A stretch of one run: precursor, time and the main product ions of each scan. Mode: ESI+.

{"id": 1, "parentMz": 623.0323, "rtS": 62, "m_z": [125.994, 287.947, 289.944, 309.954, 331.952, 351.961, 353.956, 393.971, 395.965, 413.977, 415.970, 455.987, 457.983, 475.994, 477.990, 478.989, 540.006, 541.009, 558.018, 559.020, 623.033], "I": [40, 41, 70, 37, 115, 78, 44, 231, 43, 132, 112, 178, 67, 208, 373, 44, 950, 113, 304, 38, 1000]}

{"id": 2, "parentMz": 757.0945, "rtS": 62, "m_z": [136.074, 194.892, 267.011, 349.130, 622.041, 644.010, 645.018, 646.032, 695.971], "I": [159, 48, 58, 51, 50, 1000, 161, 59, 65]}

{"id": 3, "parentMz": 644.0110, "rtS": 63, "m_z": [144.006, 166.052, 204.973, 209.967, 245.934, 298.001, 325.114, 373.960, 415.969, 436.053, 457.005, 457.995, 473.992, 478.978, 496.958, 501.941, 514.869, 519.966, 521.988, 536.673, 541.999, 602.036, 603.029, 604.034, 624.062, 638.875, 640.996, 644.013], "I": [87, 87, 93, 63, 56, 62, 56, 62, 83, 65, 56, 59, 68, 66, 64, 68, 65, 72, 59, 60, 109, 735, 107, 63, 58, 56, 57, 1000]}

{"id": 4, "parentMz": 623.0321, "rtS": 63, "m_z": [287.947, 289.944, 331.952, 351.959, 353.955, 393.970, 413.975, 415.971, 455.986, 457.983, 475.994, 477.989, 478.989, 540.006, 541.009, 558.016, 559.022, 623.033], "I": [48, 51, 102, 81, 42, 191, 150, 143, 191, 54, 226, 381, 46, 995, 107, 336, 40, 1000]}

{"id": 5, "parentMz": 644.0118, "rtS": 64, "m_z": [123.118, 167.981, 217.977, 219.018, 288.925, 331.953, 353.171, 373.959, 386.792, 413.955, 435.968, 455.987, 477.079, 518.001, 519.982, 538.013, 552.870, 582.043, 599.951, 602.029, 603.031, 619.964, 622.036, 639.962, 644.011], "I": [54, 54, 73, 51, 87, 60, 78, 53, 53, 53, 56, 67, 51, 149, 52, 136, 59, 69, 84, 935, 250, 92, 57, 85, 1000]}

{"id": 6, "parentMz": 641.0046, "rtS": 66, "m_z": [414.809, 423.088, 430.122, 436.144, 441.084, 520.001, 581.915, 582.007, 583.024, 601.956, 602.023, 602.133, 603.026, 604.028, 622.029, 637.990, 639.217, 641.006], "I": [72, 55, 47, 57, 71, 71, 67, 70, 51, 86, 1000, 53, 219, 67, 86, 54, 52, 195]}

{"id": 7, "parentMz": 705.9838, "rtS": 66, "m_z": [135.000, 145.096, 226.137, 244.913, 329.189, 464.936, 513.908, 517.999, 541.998, 601.891, 602.024, 603.034, 622.031, 623.051, 637.962, 638.969, 644.017, 645.012, 646.014, 685.957, 687.967, 705.979], "I": [68, 72, 69, 60, 54, 64, 56, 91, 72, 57, 616, 60, 66, 64, 87, 55, 1000, 160, 103, 146, 56, 802]}

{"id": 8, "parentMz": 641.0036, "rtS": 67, "m_z": [224.944, 322.225, 353.950, 403.467, 453.120, 455.993, 489.992, 518.004, 520.005, 540.010, 562.026, 582.024, 597.961, 602.021, 603.008, 619.953, 622.024, 641.005], "I": [30, 32, 40, 37, 31, 34, 31, 68, 35, 77, 40, 100, 29, 1000, 124, 54, 44, 146]}

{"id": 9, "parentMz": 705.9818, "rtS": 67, "m_z": [168.073, 371.069, 424.919, 455.979, 552.053, 553.946, 582.029, 602.024, 611.926, 622.024, 644.011, 645.018, 665.959, 685.933, 685.981, 703.985, 705.986], "I": [42, 52, 48, 42, 57, 57, 49, 456, 51, 49, 1000, 79, 47, 53, 60, 67, 404]}

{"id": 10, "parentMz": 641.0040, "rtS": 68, "m_z": [157.007, 247.002, 317.805, 349.963, 354.937, 393.966, 428.002, 455.987, 518.002, 540.017, 562.001, 582.018, 602.026, 602.226, 603.018, 617.963], "I": [33, 37, 39, 38, 35, 50, 43, 58, 50, 50, 75, 162, 1000, 37, 241, 38]}

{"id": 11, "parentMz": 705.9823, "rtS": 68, "m_z": [138.055, 473.245, 541.009, 602.029, 622.018, 623.032, 623.079, 644.012, 645.007, 665.924, 685.984, 705.987], "I": [69, 56, 57, 690, 92, 73, 53, 1000, 230, 54, 58, 449]}

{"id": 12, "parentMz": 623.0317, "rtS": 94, "m_z": [269.937, 287.947, 289.943, 290.927, 291.937, 331.953, 333.948, 351.960, 352.945, 353.957, 373.965, 393.970, 395.966, 413.977, 415.972, 455.987, 457.982, 475.993, 477.989, 478.987, 540.006, 541.007, 558.016, 559.020, 623.032], "I": [35, 47, 72, 36, 38, 114, 39, 90, 41, 38, 42, 233, 43, 134, 151, 208, 69, 213, 374, 52, 1000, 116, 350, 43, 908]}

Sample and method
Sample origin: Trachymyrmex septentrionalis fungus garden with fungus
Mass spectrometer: maXis
Extract: dichloromethane-methanol 2:1
Method: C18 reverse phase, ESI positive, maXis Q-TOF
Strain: JKS1884
Material: fungus garden
Dataset: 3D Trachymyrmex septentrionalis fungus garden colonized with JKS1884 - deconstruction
